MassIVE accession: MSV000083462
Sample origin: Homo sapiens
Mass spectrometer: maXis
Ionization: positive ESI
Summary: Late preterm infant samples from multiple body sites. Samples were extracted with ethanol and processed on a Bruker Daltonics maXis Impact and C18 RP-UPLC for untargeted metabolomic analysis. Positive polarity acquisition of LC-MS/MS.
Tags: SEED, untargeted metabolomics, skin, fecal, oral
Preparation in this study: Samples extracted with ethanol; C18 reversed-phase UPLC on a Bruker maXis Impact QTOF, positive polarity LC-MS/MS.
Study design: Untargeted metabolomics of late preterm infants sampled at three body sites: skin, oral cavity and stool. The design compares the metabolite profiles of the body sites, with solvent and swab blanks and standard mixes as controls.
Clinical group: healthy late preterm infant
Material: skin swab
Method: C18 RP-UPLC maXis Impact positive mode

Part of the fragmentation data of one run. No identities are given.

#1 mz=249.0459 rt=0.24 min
119.019 = 70
129.004 = 42
131.018 = 43
137.029 = 31
143.019 = 42
147.015 = 100
149.028 = 31
155.020 = 26
161.029 = 49
173.029 = 45

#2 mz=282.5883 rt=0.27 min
143.018 = 50
147.041 = 29
155.020 = 53
161.030 = 55
173.029 = 100
183.051 = 35
185.031 = 60
192.055 = 34
203.040 = 45
221.050 = 22

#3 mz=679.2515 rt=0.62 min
337.105 = 51
338.109 = 9
365.136 = 100
366.138 = 27

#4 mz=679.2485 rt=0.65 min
337.103 = 48
338.105 = 10
365.135 = 100
366.140 = 20
367.141 = 4

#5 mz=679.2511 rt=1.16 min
337.105 = 56
338.107 = 11
339.112 = 3
365.135 = 100
366.139 = 24
367.136 = 4

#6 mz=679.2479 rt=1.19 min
337.103 = 37
338.105 = 9
365.135 = 100
366.137 = 25

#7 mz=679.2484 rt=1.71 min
337.103 = 52
338.108 = 10
365.135 = 100
366.137 = 22
367.138 = 5

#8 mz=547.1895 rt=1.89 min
233.075 = 11
337.103 = 100
338.106 = 25

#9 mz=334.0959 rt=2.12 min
105.034 = 28
149.059 = 100
150.064 = 13
215.022 = 3

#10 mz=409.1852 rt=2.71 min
105.033 = 10
149.063 = 8
391.139 = 7
391.194 = 100
392.190 = 16
407.191 = 16

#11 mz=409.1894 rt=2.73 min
391.192 = 52
392.194 = 13
393.197 = 4
407.187 = 33
409.190 = 100

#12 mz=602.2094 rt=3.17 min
167.069 = 4
249.111 = 100
250.114 = 16
251.124 = 4
291.121 = 3
320.101 = 4
495.151 = 7
521.184 = 4
602.208 = 4

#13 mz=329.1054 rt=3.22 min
98.976 = 8
105.034 = 28
116.982 = 9
137.054 = 5
149.058 = 100
150.065 = 7
167.070 = 18
177.006 = 6
249.110 = 7
253.086 = 6

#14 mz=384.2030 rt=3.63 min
89.058 = 19
133.084 = 16
177.120 = 13
205.089 = 11
251.078 = 12
381.215 = 11
381.694 = 18
382.225 = 22
384.205 = 100

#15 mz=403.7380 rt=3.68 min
89.062 = 100
105.031 = 63
133.089 = 61
137.060 = 96
149.058 = 80
181.045 = 62
240.108 = 51
267.055 = 65
277.097 = 65
381.186 = 63

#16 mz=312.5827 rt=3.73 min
105.033 = 28
149.059 = 100
150.059 = 3
151.038 = 6
153.051 = 4
181.048 = 18

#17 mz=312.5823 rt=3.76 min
105.034 = 39
125.059 = 3
149.059 = 100
150.061 = 4
151.039 = 12
181.049 = 10
211.073 = 4

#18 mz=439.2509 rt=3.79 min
89.061 = 12
133.086 = 14
149.061 = 5
177.110 = 5
181.049 = 11
185.084 = 5
233.077 = 100
436.232 = 5
437.213 = 14
437.250 = 42

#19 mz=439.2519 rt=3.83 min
151.041 = 8
155.110 = 6
181.049 = 5
211.094 = 5
230.048 = 5
233.077 = 33
249.148 = 5
419.244 = 6
436.248 = 9
437.250 = 100

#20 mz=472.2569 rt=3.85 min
133.085 = 5
177.111 = 7
261.108 = 5
267.158 = 5
277.098 = 5
469.251 = 28
469.749 = 19
470.245 = 6
470.286 = 8
472.254 = 100

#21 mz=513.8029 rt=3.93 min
89.062 = 57
133.084 = 100
144.077 = 15
177.111 = 40
221.139 = 19
251.080 = 16
305.137 = 28
511.177 = 22
511.245 = 29
511.290 = 41

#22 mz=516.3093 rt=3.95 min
89.059 = 67
102.068 = 25
124.083 = 31
133.085 = 100
166.091 = 22
177.110 = 37
251.077 = 19
305.136 = 39
513.272 = 66
514.270 = 24

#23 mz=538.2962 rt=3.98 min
89.060 = 9
124.081 = 8
133.087 = 13
177.112 = 7
325.127 = 5
337.103 = 9
535.287 = 12
535.796 = 8
536.287 = 7
538.295 = 100

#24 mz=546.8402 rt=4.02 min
89.060 = 3
133.086 = 11
181.048 = 4
233.078 = 15
337.104 = 100
338.109 = 18
339.106 = 5
545.287 = 6

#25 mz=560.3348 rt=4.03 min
89.064 = 24
102.068 = 28
124.081 = 23
133.085 = 60
151.040 = 38
166.090 = 19
177.113 = 43
221.137 = 17
337.103 = 100
557.292 = 42

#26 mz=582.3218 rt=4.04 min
133.084 = 6
144.076 = 3
166.091 = 4
177.113 = 4
209.078 = 3
267.157 = 8
337.104 = 8
579.315 = 11
580.309 = 4
582.321 = 100

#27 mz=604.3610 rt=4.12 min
89.061 = 36
133.088 = 100
177.110 = 73
181.049 = 28
291.099 = 29
291.157 = 51
293.168 = 55
337.104 = 64
365.137 = 80
601.331 = 42

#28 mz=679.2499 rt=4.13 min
337.105 = 50
338.107 = 10
363.178 = 5
365.135 = 100
365.192 = 7
366.138 = 19
367.137 = 4

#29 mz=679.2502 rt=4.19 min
337.105 = 63
338.107 = 13
363.178 = 8
365.135 = 100
365.190 = 10
366.139 = 19
367.142 = 3
367.207 = 5

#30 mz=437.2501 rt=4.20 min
125.096 = 5
165.092 = 5
229.111 = 7
251.124 = 6
417.225 = 4
417.255 = 5
435.234 = 100
437.250 = 89

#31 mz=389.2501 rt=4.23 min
133.098 = 5
149.059 = 7
167.069 = 5
221.049 = 6
291.107 = 5
305.085 = 8
333.166 = 6
337.110 = 7
373.193 = 7
389.250 = 100

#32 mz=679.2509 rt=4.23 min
337.102 = 49
338.105 = 12
363.175 = 3
365.135 = 100
365.194 = 7
366.138 = 22
367.210 = 4

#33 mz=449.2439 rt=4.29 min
125.097 = 46
139.076 = 48
189.113 = 41
227.127 = 36
245.138 = 90
246.141 = 32
335.185 = 58
433.251 = 33
447.223 = 100
447.275 = 33

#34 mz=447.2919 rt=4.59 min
95.084 = 3
123.080 = 3
125.097 = 3
161.097 = 3
189.115 = 3
197.012 = 3
335.181 = 6
431.206 = 3
445.224 = 5
447.291 = 100

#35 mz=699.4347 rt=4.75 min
351.184 = 6
353.230 = 11
367.176 = 7
367.209 = 11
369.195 = 58
370.199 = 9
387.205 = 100
388.207 = 18
389.212 = 4
699.435 = 16

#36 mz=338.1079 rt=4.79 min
197.013 = 28
247.083 = 18
318.243 = 20
338.109 = 100

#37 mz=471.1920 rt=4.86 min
125.095 = 11
227.060 = 28
245.069 = 68
246.070 = 11
263.080 = 81
264.083 = 13
301.095 = 67
302.099 = 14
319.104 = 35
471.190 = 100

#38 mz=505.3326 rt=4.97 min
125.094 = 3
145.099 = 4
147.119 = 3
149.063 = 4
153.088 = 4
227.126 = 9
245.141 = 5
471.259 = 5
503.293 = 14
505.331 = 100

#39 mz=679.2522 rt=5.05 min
337.103 = 60
338.107 = 10
351.212 = 14
353.229 = 15
365.135 = 100
366.139 = 19
367.130 = 5
367.183 = 5
385.186 = 5
387.203 = 7

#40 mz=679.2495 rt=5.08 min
337.103 = 52
338.110 = 7
349.199 = 4
351.215 = 7
353.231 = 6
365.136 = 100
366.137 = 26
367.130 = 5
387.203 = 5
677.389 = 5

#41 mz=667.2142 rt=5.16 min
337.105 = 58
338.108 = 11
351.187 = 3
351.211 = 3
353.099 = 100
353.233 = 3
354.101 = 23
355.103 = 3

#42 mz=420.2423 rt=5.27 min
149.058 = 30
177.089 = 17
215.017 = 21
417.221 = 25
418.228 = 24
420.239 = 100

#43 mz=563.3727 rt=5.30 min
125.096 = 7
189.114 = 6
213.112 = 6
227.128 = 15
337.096 = 5
373.189 = 7
397.220 = 5
415.234 = 6
561.338 = 26
563.372 = 100

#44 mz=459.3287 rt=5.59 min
93.071 = 3
105.072 = 4
123.079 = 3
149.061 = 3
457.255 = 8
457.311 = 13
459.327 = 100

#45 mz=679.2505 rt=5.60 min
335.217 = 5
337.105 = 51
338.103 = 8
363.181 = 5
365.136 = 100
366.139 = 26
369.196 = 6
385.187 = 6
677.322 = 4
677.425 = 4

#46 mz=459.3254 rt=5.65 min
119.086 = 4
227.122 = 4
457.227 = 4
457.263 = 5
457.313 = 17
459.329 = 100

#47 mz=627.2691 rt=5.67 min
213.112 = 25
227.126 = 36
439.166 = 26
457.177 = 30
624.035 = 90
624.309 = 100
625.036 = 21
625.248 = 17
625.314 = 46
627.266 = 70

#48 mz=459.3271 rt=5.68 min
95.086 = 5
125.097 = 6
133.100 = 4
457.265 = 7
457.316 = 14
459.330 = 100

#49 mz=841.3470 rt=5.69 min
279.170 = 4
339.194 = 8
340.199 = 3
661.277 = 3
721.307 = 13
722.308 = 4
781.326 = 32
782.322 = 12
783.337 = 3
841.346 = 100

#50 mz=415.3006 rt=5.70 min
95.088 = 6
109.101 = 8
121.102 = 7
149.062 = 13
247.095 = 7
413.290 = 27
415.303 = 100

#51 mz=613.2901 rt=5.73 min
227.127 = 23
301.093 = 9
423.197 = 15
425.185 = 39
426.189 = 12
453.180 = 26
471.189 = 10
610.328 = 10
611.307 = 100
613.293 = 55

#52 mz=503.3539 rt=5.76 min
119.087 = 6
121.101 = 5
159.117 = 4
173.129 = 5
263.080 = 5
317.172 = 37
487.346 = 4
501.277 = 18
501.338 = 30
503.354 = 100

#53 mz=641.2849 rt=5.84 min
227.127 = 63
263.078 = 21
335.222 = 35
337.104 = 16
415.165 = 20
453.181 = 85
454.180 = 21
471.189 = 40
639.335 = 15
641.284 = 100

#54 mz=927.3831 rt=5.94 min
365.212 = 4
425.233 = 3
613.289 = 2
747.312 = 3
807.345 = 9
808.346 = 5
867.361 = 22
868.365 = 12
869.367 = 4
927.381 = 100

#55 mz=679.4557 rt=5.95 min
337.104 = 56
338.106 = 11
365.135 = 100
365.194 = 5
365.230 = 6
366.139 = 25
367.148 = 5
367.208 = 12
677.443 = 6
679.459 = 31

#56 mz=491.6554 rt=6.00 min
105.034 = 29
149.060 = 50
215.022 = 10
285.065 = 8
334.096 = 100
335.099 = 12
371.080 = 12
389.090 = 8
475.107 = 28
476.110 = 8

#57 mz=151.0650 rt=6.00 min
77.040 = 20
95.050 = 34
96.053 = 4
105.036 = 100
106.038 = 18
149.060 = 19

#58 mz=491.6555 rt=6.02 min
105.034 = 29
149.060 = 52
215.023 = 9
285.064 = 8
334.096 = 100
335.099 = 12
371.080 = 12
389.091 = 9
475.106 = 27
476.110 = 7

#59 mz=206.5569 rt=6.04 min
77.039 = 8
95.048 = 15
105.034 = 100
106.034 = 7
150.983 = 17
160.990 = 26
165.996 = 7
168.994 = 12
179.003 = 31
197.012 = 72

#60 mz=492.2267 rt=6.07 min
105.034 = 32
149.060 = 54
215.022 = 11
285.064 = 9
334.096 = 100
335.098 = 10
371.080 = 12
389.091 = 9
475.107 = 27
476.111 = 7

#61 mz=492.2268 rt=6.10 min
105.034 = 31
149.059 = 56
215.023 = 10
285.064 = 9
334.096 = 100
335.099 = 10
371.080 = 12
389.090 = 9
475.106 = 27
476.109 = 7

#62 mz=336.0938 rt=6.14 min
105.034 = 100
106.037 = 10
149.059 = 88
150.063 = 18
160.992 = 11
179.002 = 31
197.012 = 45
215.023 = 80
267.053 = 7
285.065 = 13

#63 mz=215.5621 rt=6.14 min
56.968 = 8
77.040 = 9
95.049 = 15
105.035 = 100
106.037 = 10
160.991 = 22
179.001 = 58
197.013 = 88
198.018 = 8
202.014 = 9

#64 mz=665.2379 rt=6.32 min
337.105 = 58
338.108 = 13
351.121 = 100
352.124 = 22
353.127 = 4
371.211 = 4
373.227 = 4

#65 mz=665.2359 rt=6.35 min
337.105 = 75
338.108 = 14
351.120 = 100
352.124 = 22
371.211 = 4

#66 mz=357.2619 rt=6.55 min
105.033 = 39
149.058 = 2
163.075 = 61
355.278 = 4
357.261 = 100

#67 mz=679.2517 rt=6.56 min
335.191 = 3
337.105 = 100
338.109 = 20
365.136 = 64
366.140 = 15

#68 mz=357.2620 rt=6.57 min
105.034 = 84
106.038 = 5
149.060 = 4
163.076 = 93
164.080 = 6
197.010 = 3
215.021 = 3
355.279 = 5
357.261 = 100

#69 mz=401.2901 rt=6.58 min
105.034 = 2
147.118 = 2
163.077 = 6
227.047 = 2
296.293 = 18
297.295 = 3
343.129 = 3
383.305 = 3
399.305 = 4
401.288 = 100

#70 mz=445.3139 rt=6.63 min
105.034 = 4
153.089 = 3
163.077 = 5
164.080 = 3
443.292 = 15
445.313 = 100

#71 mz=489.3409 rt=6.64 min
107.087 = 4
109.066 = 4
163.076 = 5
419.179 = 11
421.135 = 4
487.330 = 22
489.341 = 100

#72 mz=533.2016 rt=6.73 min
105.034 = 86
163.075 = 100
215.023 = 15
301.110 = 34
362.128 = 97
399.112 = 57
400.117 = 15
503.139 = 94
504.141 = 25
521.149 = 33

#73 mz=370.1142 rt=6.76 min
105.034 = 100
106.038 = 8
163.075 = 51
164.082 = 3
253.018 = 11

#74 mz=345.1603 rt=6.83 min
105.034 = 97
106.038 = 8
163.076 = 100
164.079 = 12

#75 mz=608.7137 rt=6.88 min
89.061 = 11
121.065 = 10
133.087 = 35
177.112 = 13
247.206 = 12
407.206 = 13
451.234 = 16
495.260 = 9
605.425 = 100
606.429 = 58

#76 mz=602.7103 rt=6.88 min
89.061 = 53
121.066 = 43
124.082 = 33
133.087 = 100
177.114 = 60
247.206 = 54
365.139 = 34
407.204 = 33
451.232 = 35
495.263 = 37

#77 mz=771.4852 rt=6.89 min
89.062 = 4
133.089 = 10
144.080 = 4
177.116 = 7
247.210 = 6
291.238 = 5
768.468 = 6
768.975 = 7
769.477 = 4
771.476 = 100

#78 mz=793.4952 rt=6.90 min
133.089 = 10
144.080 = 3
166.094 = 4
177.115 = 6
247.211 = 7
291.239 = 6
790.481 = 6
790.993 = 7
791.500 = 5
793.490 = 100

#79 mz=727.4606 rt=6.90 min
89.062 = 36
133.088 = 100
144.080 = 27
166.093 = 24
177.116 = 47
247.210 = 55
291.238 = 51
724.440 = 77
724.943 = 53
725.451 = 29

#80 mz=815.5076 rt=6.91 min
89.063 = 4
133.088 = 9
144.079 = 4
177.116 = 5
247.210 = 5
291.237 = 5
812.493 = 7
813.003 = 8
813.520 = 6
815.504 = 100

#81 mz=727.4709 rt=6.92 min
89.064 = 4
121.069 = 3
133.091 = 10
177.119 = 5
247.215 = 6
291.243 = 5
724.453 = 7
724.960 = 5
725.463 = 4
727.462 = 100

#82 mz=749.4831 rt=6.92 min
89.064 = 4
133.092 = 9
144.083 = 3
177.119 = 5
247.215 = 5
291.243 = 5
746.466 = 7
746.973 = 5
747.480 = 3
749.476 = 100

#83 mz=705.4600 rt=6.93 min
89.064 = 3
133.091 = 8
177.119 = 3
247.215 = 5
291.244 = 4
365.150 = 100
366.154 = 19
702.439 = 7
702.942 = 6

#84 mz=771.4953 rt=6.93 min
89.064 = 3
133.091 = 9
144.083 = 4
177.119 = 5
247.216 = 5
291.244 = 5
768.479 = 6
768.990 = 6
769.496 = 3
771.490 = 100

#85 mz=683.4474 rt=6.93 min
89.064 = 38
133.091 = 100
177.119 = 45
247.215 = 69
291.243 = 50
365.149 = 32
366.153 = 40
680.425 = 91
680.927 = 77
681.426 = 43

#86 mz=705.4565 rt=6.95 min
89.064 = 3
133.092 = 6
177.120 = 3
247.217 = 4
291.244 = 3
365.152 = 29
366.155 = 6
702.443 = 6
702.946 = 6
705.451 = 100

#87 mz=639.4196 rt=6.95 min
89.064 = 39
121.070 = 31
133.092 = 89
177.120 = 34
247.216 = 52
291.245 = 32
451.250 = 22
636.400 = 100
636.903 = 79
637.402 = 43

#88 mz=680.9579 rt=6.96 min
89.064 = 22
133.092 = 45
166.098 = 15
177.119 = 23
247.217 = 35
291.244 = 28
337.120 = 39
365.152 = 100
366.154 = 21
451.250 = 14

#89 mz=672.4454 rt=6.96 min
89.065 = 44
133.091 = 100
144.083 = 45
177.121 = 55
247.216 = 73
291.245 = 41
407.222 = 49
451.249 = 50
495.278 = 38
669.414 = 42

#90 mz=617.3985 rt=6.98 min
89.064 = 3
121.071 = 3
133.092 = 6
177.119 = 3
247.216 = 4
540.027 = 4
614.385 = 9
614.887 = 6
615.388 = 3
617.394 = 100

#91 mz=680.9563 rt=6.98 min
89.064 = 19
121.070 = 11
133.091 = 37
177.119 = 20
247.216 = 25
291.243 = 17
337.118 = 36
365.150 = 100
366.155 = 21
677.470 = 13

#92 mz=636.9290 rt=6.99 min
89.064 = 53
121.070 = 53
133.091 = 100
144.083 = 45
177.119 = 57
247.215 = 84
291.244 = 61
337.117 = 53
451.250 = 44
633.441 = 68

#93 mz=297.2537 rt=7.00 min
81.074 = 21
93.074 = 9
95.091 = 32
107.090 = 16
109.106 = 22
121.106 = 10
135.122 = 12
155.149 = 30
169.129 = 100
279.242 = 8

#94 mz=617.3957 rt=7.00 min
89.064 = 3
133.091 = 5
247.215 = 4
319.237 = 17
320.241 = 3
540.025 = 5
614.384 = 9
614.885 = 6
615.386 = 3
617.392 = 100

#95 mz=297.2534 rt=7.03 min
81.074 = 14
93.073 = 15
95.090 = 35
109.105 = 19
135.122 = 15
155.149 = 18
169.128 = 100
169.165 = 13
183.145 = 28
251.248 = 10

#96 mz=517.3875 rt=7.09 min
89.063 = 1
121.070 = 1
133.091 = 2
227.135 = 1
245.143 = 1
407.221 = 1
451.248 = 1
515.336 = 1
515.380 = 1
517.388 = 100

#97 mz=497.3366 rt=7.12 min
89.063 = 6
102.073 = 2
133.091 = 3
177.119 = 4
241.224 = 6
477.312 = 2
494.326 = 14
494.832 = 9
495.327 = 7
497.336 = 100

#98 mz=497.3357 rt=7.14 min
89.063 = 4
133.091 = 8
177.118 = 3
241.222 = 3
277.102 = 1
319.144 = 1
494.327 = 12
494.830 = 10
495.333 = 6
497.336 = 100

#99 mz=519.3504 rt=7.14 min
516.339 = 8
516.843 = 6
517.389 = 100
519.348 = 65

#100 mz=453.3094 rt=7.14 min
89.064 = 5
133.092 = 6
163.035 = 4
177.112 = 4
277.104 = 5
428.290 = 4
450.299 = 39
450.800 = 24
451.302 = 8
453.308 = 100

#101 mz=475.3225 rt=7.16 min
133.091 = 3
472.312 = 14
472.817 = 9
473.361 = 100
475.322 = 69

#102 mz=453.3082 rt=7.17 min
89.063 = 3
133.086 = 4
177.118 = 4
251.089 = 3
275.119 = 3
428.285 = 3
450.299 = 38
450.802 = 28
451.302 = 7
453.308 = 100

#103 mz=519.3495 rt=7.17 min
89.063 = 3
133.089 = 4
177.120 = 2
516.340 = 9
516.843 = 8
517.388 = 75
519.349 = 100

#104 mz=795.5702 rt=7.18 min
133.091 = 1
793.555 = 4
793.997 = 1
795.570 = 100

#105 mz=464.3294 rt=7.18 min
89.064 = 100
105.039 = 25
133.091 = 87
177.119 = 26
318.216 = 37
333.198 = 40
337.177 = 29
371.234 = 26
375.217 = 37
377.208 = 26

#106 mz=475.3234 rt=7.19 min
89.064 = 5
133.090 = 4
472.314 = 20
472.815 = 16
473.361 = 100
475.322 = 88

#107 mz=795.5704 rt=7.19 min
793.552 = 2
795.570 = 100

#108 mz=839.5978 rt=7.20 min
133.091 = 1
836.648 = 1
837.582 = 2
839.598 = 100

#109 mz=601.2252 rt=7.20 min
89.064 = 2
133.091 = 4
233.087 = 15
234.090 = 2
381.107 = 21
382.108 = 5
479.183 = 12
480.185 = 3
599.372 = 2
601.224 = 100

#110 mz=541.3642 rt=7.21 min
89.064 = 5
133.090 = 3
177.119 = 4
241.223 = 3
333.197 = 1
538.354 = 11
538.857 = 6
539.361 = 5
539.662 = 1
541.363 = 100

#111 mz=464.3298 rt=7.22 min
71.088 = 17
85.106 = 22
89.063 = 75
133.090 = 100
177.118 = 45
318.211 = 21
333.199 = 20
415.202 = 22
419.239 = 21
461.301 = 20

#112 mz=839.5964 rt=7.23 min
837.579 = 1
839.597 = 100

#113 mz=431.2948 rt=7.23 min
89.064 = 4
133.091 = 4
251.086 = 4
406.267 = 5
428.287 = 25
428.786 = 31
429.333 = 100
431.293 = 33

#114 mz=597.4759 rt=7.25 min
85.105 = 14
89.063 = 49
133.090 = 100
149.063 = 12
177.117 = 41
233.084 = 22
381.109 = 26
415.266 = 10
595.397 = 84
595.873 = 13

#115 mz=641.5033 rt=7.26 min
85.105 = 16
89.063 = 56
117.094 = 9
133.091 = 100
134.093 = 7
177.117 = 49
221.145 = 9
271.267 = 7
639.425 = 34
639.902 = 8

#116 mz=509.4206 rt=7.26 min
85.104 = 14
89.063 = 30
133.089 = 51
134.092 = 5
177.117 = 21
289.169 = 8
327.214 = 8
333.198 = 8
362.243 = 8
507.345 = 100

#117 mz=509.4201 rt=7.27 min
85.104 = 14
89.063 = 81
117.095 = 8
133.090 = 70
134.094 = 8
177.117 = 30
333.201 = 9
362.243 = 10
375.209 = 8
507.344 = 100

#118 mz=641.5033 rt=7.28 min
85.104 = 12
89.063 = 44
113.136 = 6
127.153 = 10
133.090 = 100
177.118 = 50
221.146 = 12
315.301 = 6
362.244 = 7
639.434 = 14
